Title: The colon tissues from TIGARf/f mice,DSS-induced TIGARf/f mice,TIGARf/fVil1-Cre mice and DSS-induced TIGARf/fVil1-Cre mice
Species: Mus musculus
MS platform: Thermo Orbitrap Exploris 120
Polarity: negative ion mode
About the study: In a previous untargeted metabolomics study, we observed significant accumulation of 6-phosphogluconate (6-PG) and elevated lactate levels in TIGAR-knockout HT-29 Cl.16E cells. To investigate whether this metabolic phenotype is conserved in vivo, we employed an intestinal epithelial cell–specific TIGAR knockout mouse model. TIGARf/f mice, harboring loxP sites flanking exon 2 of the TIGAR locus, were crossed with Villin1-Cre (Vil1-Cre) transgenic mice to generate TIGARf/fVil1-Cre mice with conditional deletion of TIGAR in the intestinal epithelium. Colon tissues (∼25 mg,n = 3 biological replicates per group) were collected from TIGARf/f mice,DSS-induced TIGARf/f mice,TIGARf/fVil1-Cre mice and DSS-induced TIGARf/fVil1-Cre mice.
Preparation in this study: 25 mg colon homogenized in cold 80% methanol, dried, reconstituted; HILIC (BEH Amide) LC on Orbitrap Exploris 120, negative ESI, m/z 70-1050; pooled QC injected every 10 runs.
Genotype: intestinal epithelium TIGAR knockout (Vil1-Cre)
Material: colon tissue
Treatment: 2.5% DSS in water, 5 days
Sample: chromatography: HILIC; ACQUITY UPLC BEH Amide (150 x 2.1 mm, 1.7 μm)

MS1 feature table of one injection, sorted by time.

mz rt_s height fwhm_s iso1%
241.1445 81 3.9e5 2 -
432.2516 81 3.5e5 1 -
321.1298 81 2.8e5 2 -
457.2741 81 2.5e5 1 -
242.1012 81 2.5e5 1 -
315.1126 81 2.1e5 1 -
333.0856 81 1.6e5 1 -
416.2836 81 5.2e5 1 24
711.4958 81 4.8e5 2 53
379.2462 81 2.9e5 3 -
951.5351 81 2.8e5 3 -
315.1966 81 7.1e5 2 22
950.4722 81 3.8e5 3 77
96.3915 81 3.2e5 2 -
414.2683 81 2.9e5 1 40
317.1735 81 2.3e5 1 -
193.1233 81 1.9e5 2 -
514.3495 81 1.6e5 4 -
247.1704 81 1.6e5 2 -
412.2527 82 1.2e6 1 27
432.2212 82 1.1e6 1 30
923.5063 82 8.2e5 3 47
169.1234 82 5.9e5 2 -
685.4809 82 5.8e5 1 -
925.5192 82 4.7e5 3 56
191.1806 82 3.6e5 1 -
229.0618 82 3.3e5 3 -
234.0408 82 3.1e5 4 -
683.4662 82 2.7e5 1 -
963.4779 82 2.6e5 3 53
252.1242 82 2.5e5 1 -
965.4272 82 2.1e5 2 86
1030.5105 82 2.1e5 3 45
486.3193 82 1.9e5 3 -
96.5032 82 1.9e5 2 -
866.3955 82 1.9e5 2 -
96.6156 82 1.6e5 2 -
223.1704 82 1.6e5 2 -
839.4861 82 1.2e6 3 48
134.8947 82 9.3e5 3 -
93.5011 82 7.6e5 3 -
93.7250 82 4.1e5 2 -
93.6125 82 4.0e5 2 -
136.8917 82 3.8e5 3 -
241.1809 82 3.5e5 5 -
267.1238 82 3.3e5 2 -
505.2078 82 2.6e5 3 40
863.4863 82 2.6e5 2 65
508.1820 82 2.4e5 2 -
93.8365 82 2.1e5 2 -
499.3582 82 2.1e5 4 -
561.4872 82 1.8e5 2 -
151.0401 82 1.7e5 2 -
408.2208 82 1.6e5 1 -
317.1395 82 1.6e5 13 -
260.0566 82 1.5e5 4 -
135.8948 82 1.5e5 3 -
90.8344 82 1.3e6 2 -
557.4575 82 1.3e6 2 44
559.4731 82 8.2e5 2 32
281.2123 82 7.7e5 1 16
901.5197 82 7.5e5 2 48
91.0583 82 6.0e5 2 -
112.9856 82 5.4e5 11 -
476.2783 82 5.3e5 1 -
353.2303 82 3.7e5 2 -
227.1653 82 3.4e5 5 -
340.2020 82 3.4e5 11 -
91.1698 82 3.1e5 2 -
549.3798 82 3.1e5 2 -
384.2208 82 2.8e5 1 -
620.4524 82 2.7e5 2 56
474.2624 82 2.4e5 1 -
317.2122 82 2.2e5 9 -
447.3610 82 1.9e5 2 -
622.4678 82 1.7e5 1 -
427.2852 82 1.7e5 15 -
91.2823 82 1.5e5 1 -
899.5053 82 1.1e6 3 57
176.0353 82 6.9e5 3 -
90.9458 82 6.8e5 2 -
137.0357 82 6.6e5 1 -
235.1376 82 6.6e5 2 -
360.2209 82 6.4e5 1 -
875.5055 82 5.3e5 2 47
203.0873 82 5.1e5 3 -
88.1677 82 5.0e5 2 -
119.9761 82 4.6e5 3 -
538.4110 82 4.5e5 1 -
356.1896 82 3.8e5 1 -
787.4547 82 3.5e5 2 39
555.4418 82 3.3e5 2 -
461.3765 82 2.8e5 2 -
233.1547 82 2.7e5 3 -
169.8775 82 2.4e5 9 -
805.5032 82 2.4e5 2 -
88.3916 82 2.1e5 2 -
255.1238 83 1.3e6 1 -
333.2072 83 1.2e6 1 -
212.0201 83 7.7e5 2 -
